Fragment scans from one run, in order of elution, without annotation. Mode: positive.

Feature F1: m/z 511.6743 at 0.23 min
{126.0549, 0.13}
{138.0552, 1.00}
{144.0638, 0.09}
{161.0299, 0.11}
{168.0655, 0.38}
{185.0303, 0.07}
{186.0766, 0.22}
{187.0454, 0.08}
{204.0877, 0.38}
{245.0516, 0.33}
{246.0490, 0.09}
{263.0618, 0.36}
{264.0657, 0.10}
{265.0593, 0.09}
{305.0730, 0.22}
{365.1040, 0.76}
{366.1094, 0.11}
{366.1398, 0.09}

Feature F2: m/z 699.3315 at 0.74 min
{129.1030, 0.06}
{222.1293, 0.04}
{240.1344, 0.22}
{258.1482, 0.05}
{357.2126, 1.00}
{358.2146, 0.20}
{365.1094, 0.08}

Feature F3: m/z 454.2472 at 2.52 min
{84.0816, 0.13}
{129.1026, 0.72}
{136.0757, 1.00}
{137.0758, 0.10}
{144.0643, 0.08}
{155.1171, 0.09}
{173.1289, 0.15}
{182.1300, 0.07}
{183.1489, 0.07}
{189.0862, 0.07}
{192.1025, 0.11}
{200.1399, 0.08}
{217.0818, 0.07}
{230.1496, 0.13}
{237.1232, 0.16}
{298.1419, 0.08}
{315.1681, 0.09}
{440.2521, 0.07}

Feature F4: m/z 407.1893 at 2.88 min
{159.0909, 0.05}
{349.1869, 0.29}
{407.1907, 1.00}

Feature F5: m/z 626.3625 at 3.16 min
{393.9720, 0.02}
{476.9998, 0.02}
{477.9907, 0.02}
{478.9923, 0.05}
{540.0016, 0.03}
{541.0107, 0.12}
{542.0125, 0.02}
{559.0131, 0.04}
{622.0286, 0.05}
{623.0311, 1.00}
{624.0326, 0.33}
{626.3606, 0.12}

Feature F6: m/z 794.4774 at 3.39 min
{183.1494, 0.05}
{198.1242, 0.04}
{211.1439, 0.11}
{226.1183, 0.20}
{228.1341, 0.05}
{229.1178, 0.04}
{246.1450, 0.10}
{324.2281, 0.04}
{354.1776, 0.15}
{374.2057, 0.04}
{454.2317, 0.09}
{471.2565, 0.92}
{472.2592, 0.23}
{473.2620, 0.04}
{584.3380, 0.04}
{677.3947, 0.04}
{681.3912, 0.05}
{794.4772, 1.00}

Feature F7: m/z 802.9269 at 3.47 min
{115.0864, 0.06}
{183.1498, 0.08}
{198.1238, 0.09}
{226.1192, 0.49}
{227.1222, 0.06}
{230.1128, 0.07}
{248.1245, 0.09}
{327.1667, 0.09}
{328.1508, 0.09}
{345.1774, 1.00}
{346.1798, 0.19}
{377.2192, 0.05}
{436.2567, 0.07}
{470.2473, 0.06}
{555.3121, 0.06}
{581.2763, 0.05}
{598.3036, 0.05}
{709.3351, 0.05}

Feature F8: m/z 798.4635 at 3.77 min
{116.0725, 0.07}
{126.0520, 0.06}
{212.1410, 0.11}
{226.1193, 0.29}
{227.1031, 0.06}
{295.1752, 0.10}
{305.1583, 0.06}
{309.1555, 0.06}
{323.1720, 0.37}
{324.1828, 0.11}
{341.1776, 0.15}
{422.2390, 0.08}
{438.2373, 1.00}
{439.2367, 0.15}
{440.2515, 0.09}
{478.7800, 0.07}
{535.3208, 0.08}
{624.3802, 0.06}

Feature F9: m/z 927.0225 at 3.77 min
{226.1189, 0.13}
{227.1021, 0.04}
{323.1774, 0.12}
{324.1553, 0.04}
{324.1835, 0.06}
{341.1770, 0.15}
{356.1934, 0.08}
{436.2532, 0.15}
{438.2349, 1.00}
{439.2367, 0.24}
{440.2438, 0.05}
{624.3745, 0.06}
{791.4453, 0.07}
{792.4318, 0.07}

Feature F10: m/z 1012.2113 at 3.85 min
{132.0770, 0.33}
{197.1292, 0.31}
{243.1092, 1.00}
{372.1534, 0.95}
{426.2348, 0.40}
{485.2378, 0.67}
{522.7975, 0.50}
{598.3204, 0.38}
{644.8364, 0.34}
{701.3769, 0.42}
{701.8776, 0.29}
{729.4061, 0.30}
{735.4101, 0.63}
{735.9102, 0.58}
{763.4086, 0.57}
{782.9106, 0.43}
{783.4073, 0.38}
{1012.2123, 0.36}

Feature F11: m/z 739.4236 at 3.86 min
{147.0766, 0.18}
{183.1486, 0.07}
{185.1637, 0.07}
{211.1467, 0.06}
{213.1592, 0.10}
{226.1191, 0.10}
{227.1029, 0.07}
{233.1279, 0.07}
{244.1292, 1.00}
{245.1346, 0.12}
{310.2143, 0.13}
{354.1770, 0.23}
{453.2460, 0.17}
{504.2440, 0.17}
{505.2438, 0.06}
{552.3130, 0.24}
{553.3160, 0.05}
{663.3843, 0.09}

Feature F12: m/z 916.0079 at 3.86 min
{183.1490, 0.04}
{198.1240, 0.06}
{226.1189, 0.31}
{227.1217, 0.05}
{230.1156, 0.03}
{248.1238, 0.05}
{327.1675, 0.06}
{328.1533, 0.06}
{345.1772, 1.00}
{346.1802, 0.17}
{355.2347, 0.07}
{436.2569, 0.08}
{555.3139, 0.06}
{598.3056, 0.04}
{696.4141, 0.03}
{697.3710, 0.06}
{780.4231, 0.09}
{781.4304, 0.04}

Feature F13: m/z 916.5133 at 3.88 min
{183.1493, 0.06}
{198.1237, 0.06}
{226.1195, 0.42}
{230.1147, 0.04}
{248.1227, 0.07}
{327.1670, 0.07}
{328.1513, 0.06}
{345.1775, 1.00}
{346.1806, 0.17}
{355.2352, 0.07}
{436.2566, 0.07}
{470.2422, 0.05}
{555.3131, 0.08}
{556.3158, 0.04}
{598.3035, 0.04}
{697.3729, 0.07}
{780.4290, 0.09}
{781.4294, 0.05}

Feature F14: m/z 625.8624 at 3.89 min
{116.0706, 0.14}
{183.1491, 0.04}
{211.1460, 0.05}
{226.1183, 0.08}
{233.1288, 0.19}
{261.1247, 0.11}
{279.1357, 0.05}
{339.2028, 0.05}
{354.1780, 0.17}
{376.1881, 0.07}
{453.2459, 0.10}
{477.9863, 0.04}
{540.0072, 0.08}
{541.0105, 0.09}
{552.3149, 0.07}
{622.0278, 0.39}
{623.0324, 1.00}
{624.0346, 0.16}

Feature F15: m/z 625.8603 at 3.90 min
{116.0703, 0.11}
{226.1194, 0.05}
{233.1282, 0.12}
{261.1244, 0.08}
{279.1337, 0.03}
{354.1775, 0.12}
{376.1888, 0.04}
{453.2477, 0.07}
{455.9925, 0.03}
{477.9899, 0.04}
{478.9917, 0.03}
{540.0059, 0.08}
{541.0090, 0.08}
{552.3145, 0.04}
{558.0164, 0.03}
{622.0291, 0.39}
{623.0324, 1.00}
{624.0342, 0.16}

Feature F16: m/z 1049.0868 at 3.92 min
{226.1186, 0.09}
{323.1714, 0.15}
{324.1759, 0.03}
{341.1837, 0.08}
{356.1961, 0.03}
{373.1894, 0.03}
{436.2571, 0.07}
{438.2357, 1.00}
{439.2382, 0.24}
{440.2403, 0.05}
{501.2502, 0.04}
{511.2888, 0.03}
{551.3198, 0.05}
{572.3223, 0.03}
{600.3176, 0.15}
{601.3237, 0.05}
{1035.5698, 0.06}
{1036.5563, 0.03}

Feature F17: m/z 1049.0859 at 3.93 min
{226.1199, 0.13}
{227.1120, 0.03}
{323.1711, 0.21}
{324.1735, 0.04}
{341.1848, 0.08}
{356.1959, 0.03}
{373.1893, 0.04}
{436.2560, 0.07}
{438.2358, 1.00}
{439.2381, 0.27}
{440.2451, 0.04}
{501.2497, 0.08}
{551.3208, 0.04}
{600.3198, 0.17}
{601.3214, 0.06}
{825.4261, 0.03}
{946.5370, 0.03}
{1035.5767, 0.05}

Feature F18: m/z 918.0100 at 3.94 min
{226.1186, 0.36}
{323.1736, 0.21}
{324.1780, 0.07}
{341.1834, 0.14}
{345.1764, 0.07}
{436.2559, 0.26}
{437.2578, 0.05}
{438.2352, 1.00}
{439.2367, 0.32}
{440.2428, 0.06}
{453.2463, 0.06}
{511.2913, 0.07}
{551.3143, 0.06}
{564.2778, 0.08}
{624.3762, 0.15}
{625.3716, 0.05}
{774.4188, 0.05}
{834.5042, 0.05}

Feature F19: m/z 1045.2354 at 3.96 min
{243.1095, 0.92}
{298.1768, 0.36}
{372.1524, 1.00}
{426.2358, 0.55}
{485.2372, 0.79}
{572.3296, 0.62}
{572.8316, 0.44}
{598.3221, 0.48}
{644.8364, 0.49}
{687.3835, 0.36}
{701.3777, 0.47}
{782.9102, 0.60}
{783.4119, 0.51}
{784.9442, 0.70}
{785.4457, 0.68}
{785.9465, 0.37}
{862.4802, 0.56}
{1045.2360, 0.41}

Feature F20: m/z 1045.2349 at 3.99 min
{243.1097, 0.87}
{280.1664, 0.37}
{298.1777, 0.34}
{372.1528, 1.00}
{426.2349, 0.54}
{438.2343, 0.54}
{485.2364, 0.76}
{572.3303, 0.68}
{572.8282, 0.36}
{598.3192, 0.51}
{644.8361, 0.49}
{687.3786, 0.35}
{701.3807, 0.38}
{782.9103, 0.42}
{783.4140, 0.36}
{784.9415, 0.61}
{785.4473, 0.61}
{862.4814, 0.51}

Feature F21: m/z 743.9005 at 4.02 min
{157.0966, 0.18}
{185.0919, 0.28}
{226.1198, 0.30}
{244.1664, 0.42}
{245.1269, 0.18}
{268.1315, 1.00}
{286.1399, 0.96}
{287.1414, 0.14}
{339.2027, 0.21}
{371.2296, 0.31}
{381.2144, 0.39}
{399.2254, 0.28}
{507.2257, 0.34}
{508.2318, 0.17}
{544.7906, 0.17}
{582.3607, 0.34}
{732.3332, 0.17}
{743.8985, 0.16}

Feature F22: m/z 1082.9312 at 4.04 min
{169.1349, 0.53}
{197.1292, 0.52}
{298.1763, 0.59}
{356.1949, 0.72}
{415.2580, 0.50}
{426.2354, 0.76}
{485.2383, 0.84}
{572.3293, 0.82}
{572.8351, 0.56}
{598.3216, 0.69}
{701.3806, 0.63}
{711.4028, 0.56}
{784.9448, 0.96}
{785.4482, 0.92}
{839.4526, 0.62}
{839.9547, 0.52}
{862.4804, 1.00}
{1082.9270, 0.60}

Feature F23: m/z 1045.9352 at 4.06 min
{226.1234, 0.15}
{300.1732, 0.09}
{323.1711, 0.13}
{341.1835, 0.09}
{354.1814, 0.13}
{387.2122, 0.09}
{414.2380, 0.36}
{436.2576, 0.13}
{438.2345, 1.00}
{439.2370, 0.16}
{453.2441, 0.14}
{469.2640, 0.09}
{551.3236, 0.09}
{572.3318, 0.13}
{600.3184, 0.17}
{613.8445, 0.13}
{785.4433, 0.09}
{1035.5530, 0.10}

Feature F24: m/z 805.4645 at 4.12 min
{141.1026, 0.06}
{147.0785, 0.14}
{159.0920, 0.04}
{226.1185, 0.14}
{233.1310, 0.07}
{244.1302, 1.00}
{245.1336, 0.09}
{272.1783, 0.08}
{300.1704, 0.08}
{354.1797, 0.21}
{369.1945, 0.10}
{387.2047, 0.09}
{453.2500, 0.12}
{468.2589, 0.08}
{504.2460, 0.15}
{505.2521, 0.05}
{552.3137, 0.10}
{663.4170, 0.05}

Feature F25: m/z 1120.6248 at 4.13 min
{199.1814, 0.49}
{227.1760, 0.45}
{341.2184, 0.42}
{426.2366, 0.53}
{572.3281, 0.59}
{572.8301, 0.47}
{598.3223, 0.62}
{711.4047, 0.45}
{757.9207, 0.37}
{784.9465, 1.00}
{785.4455, 0.82}
{785.9458, 0.47}
{814.4632, 0.47}
{824.4922, 0.43}
{862.4797, 0.66}
{895.9948, 0.74}
{896.4967, 0.62}
{1120.6245, 0.84}

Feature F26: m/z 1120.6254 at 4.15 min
{199.1812, 0.59}
{227.1761, 0.37}
{408.2263, 0.38}
{426.2363, 0.55}
{572.3325, 0.62}
{572.8319, 0.44}
{598.3198, 0.69}
{711.4075, 0.60}
{757.9253, 0.39}
{784.9474, 1.00}
{785.4459, 0.71}
{785.9466, 0.39}
{814.4675, 0.45}
{814.9658, 0.39}
{862.4766, 0.56}
{895.9948, 0.54}
{896.4999, 0.50}
{1120.6252, 0.51}

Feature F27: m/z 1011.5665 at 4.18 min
{226.1198, 0.20}
{244.1667, 0.16}
{257.1239, 0.13}
{323.1708, 0.12}
{327.1695, 0.15}
{436.2601, 0.21}
{469.2809, 0.15}
{501.2485, 0.23}
{511.2904, 0.13}
{600.3193, 0.62}
{601.3215, 0.25}
{624.3766, 0.15}
{687.3829, 1.00}
{687.8860, 0.83}
{688.3873, 0.27}
{688.8906, 0.15}
{773.4312, 0.17}
{773.9280, 0.14}

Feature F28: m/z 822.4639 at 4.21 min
{116.0709, 0.09}
{183.1510, 0.10}
{198.1230, 0.17}
{199.1820, 0.09}
{211.1443, 0.09}
{215.1408, 0.16}
{226.1201, 1.00}
{227.1230, 0.15}
{227.1750, 0.08}
{286.1769, 0.42}
{287.1780, 0.09}
{323.1727, 0.19}
{324.1625, 0.08}
{341.1832, 0.69}
{342.1875, 0.08}
{533.3082, 0.08}
{565.3120, 0.07}
{721.4282, 0.07}

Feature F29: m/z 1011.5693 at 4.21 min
{226.1191, 0.31}
{244.1662, 0.12}
{257.1237, 0.16}
{323.1761, 0.12}
{327.1688, 0.13}
{436.2630, 0.22}
{469.2835, 0.14}
{501.2505, 0.14}
{511.2868, 0.21}
{600.3217, 0.63}
{601.3242, 0.20}
{624.3768, 0.14}
{687.3855, 1.00}
{687.8862, 0.79}
{688.3893, 0.38}
{688.8905, 0.18}
{773.4310, 0.12}
{773.9233, 0.15}

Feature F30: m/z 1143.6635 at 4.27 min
{233.1294, 0.29}
{261.1252, 0.69}
{262.1261, 0.13}
{279.1340, 0.11}
{354.1777, 0.14}
{369.1909, 0.14}
{376.1881, 1.00}
{377.1931, 0.20}
{387.2030, 0.14}
{453.2460, 0.18}
{468.2618, 0.14}
{475.2552, 0.13}
{552.3170, 0.18}
{906.0374, 0.15}
{906.5369, 0.16}
{955.5649, 0.15}
{956.0717, 0.14}
{1143.6610, 0.28}

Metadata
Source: Homo sapiens
Acquired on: maXis
Study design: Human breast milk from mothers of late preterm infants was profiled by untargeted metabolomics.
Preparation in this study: Milk extracted with ethanol; C18 reversed-phase UPLC on a Bruker maXis Impact, positive mode LC-MS/MS.
Method: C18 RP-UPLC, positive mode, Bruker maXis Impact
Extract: ethanol
Material: breast milk
Clinical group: healthy
MassIVE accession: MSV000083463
